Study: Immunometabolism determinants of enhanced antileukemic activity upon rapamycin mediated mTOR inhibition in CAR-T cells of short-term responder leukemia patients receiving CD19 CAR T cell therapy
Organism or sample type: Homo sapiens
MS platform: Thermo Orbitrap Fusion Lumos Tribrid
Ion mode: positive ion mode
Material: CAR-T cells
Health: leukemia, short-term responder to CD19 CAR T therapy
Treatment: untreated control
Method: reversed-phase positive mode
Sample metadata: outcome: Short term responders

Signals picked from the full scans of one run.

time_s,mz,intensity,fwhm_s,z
887,169.977,3.8e5,11,-
887,786.598,1.6e6,74,-
887,395.205,6.7e5,51,-
887,593.442,5.0e5,5,-
887,432.296,4.6e5,14,-
887,349.310,3.3e5,5,-
888,678.478,9.4e5,5,-
888,634.452,7.7e5,7,-
888,277.180,5.1e5,9,-
888,203.143,3.6e5,8,-
889,480.309,1.8e6,4,-
889,488.358,6.5e5,18,-
889,832.583,6.1e5,40,-
889,706.453,5.5e5,3,-
889,787.667,5.1e5,5,-
889,221.117,5.0e5,8,-
889,101.509,4.8e5,15,-
889,265.180,4.1e5,11,-
889,379.211,3.8e5,9,-
889,474.270,3.8e5,11,-
889,810.598,1.5e6,90,-
889,181.086,5.5e5,77,-
889,491.374,4.5e5,8,-
889,344.243,4.3e5,9,-
889,495.257,3.8e5,5,-
889,145.101,3.4e5,8,-
890,430.353,8.2e5,21,-
890,286.165,5.4e5,20,-
890,696.475,5.2e5,11,-
890,290.197,4.9e5,21,-
890,882.493,4.2e5,10,-
890,488.286,4.2e5,7,-
890,455.265,3.8e5,4,-
890,351.253,3.7e5,5,-
890,356.316,1.4e6,4,-
890,590.426,8.3e5,4,-
890,101.060,6.4e5,66,-
890,439.270,5.0e5,16,-
890,423.237,4.5e5,7,-
890,419.315,4.5e5,23,-
890,508.312,3.7e5,6,-
890,330.161,3.6e5,5,-
891,321.279,2.0e6,6,1
891,384.347,1.2e6,7,-
891,111.522,8.7e5,10,-
891,440.374,5.3e5,8,-
891,361.272,4.8e5,4,-
891,564.298,4.2e5,4,-
891,443.263,4.2e5,22,-
891,628.195,4.0e5,7,-
892,546.400,9.1e5,8,1
892,502.374,8.3e5,7,-
892,805.554,5.6e5,26,-
892,399.238,5.1e5,83,-
892,376.196,4.8e5,15,-
892,427.194,4.6e5,3,-
892,451.305,4.1e5,5,-
892,367.284,3.8e5,5,-
892,493.351,3.8e5,8,-
892,449.325,3.7e5,4,-
892,323.295,3.6e5,6,-
892,679.448,1.2e6,17,1
892,368.316,9.1e5,6,-
892,412.342,7.9e5,6,-
892,337.163,6.5e5,55,-
892,355.211,5.7e5,51,-
892,540.129,5.4e5,2,-
892,293.211,4.2e5,8,-
892,776.233,4.2e5,6,-
892,759.636,4.0e5,8,-
892,532.312,3.8e5,7,-
892,366.249,3.8e5,4,-
893,539.129,8.6e5,5,-
893,437.363,5.0e5,18,-
893,335.222,4.9e5,3,-
893,544.421,4.7e5,12,-
893,112.520,4.6e5,8,-
893,371.205,4.2e5,19,-
893,395.316,6.7e5,57,-
893,458.348,6.5e5,12,-
893,153.127,4.5e5,11,-
893,279.195,4.3e5,21,-
893,485.236,4.0e5,7,-
893,411.276,3.8e5,5,-
894,809.588,2.0e6,91,-
894,813.684,1.3e6,75,-
894,771.571,6.1e5,10,-
894,572.336,5.9e5,4,-
894,284.911,5.2e5,9,-
894,414.322,5.0e5,18,-
894,171.149,5.0e5,18,-
894,812.613,4.7e5,10,-
894,520.312,4.7e5,10,-
894,152.107,4.0e5,3,-
894,263.164,3.9e5,6,-
894,429.211,3.6e5,7,-
895,403.233,1.0e6,5,-
895,289.165,4.4e5,14,-
895,449.290,4.1e5,10,-
895,445.241,5.4e5,18,-
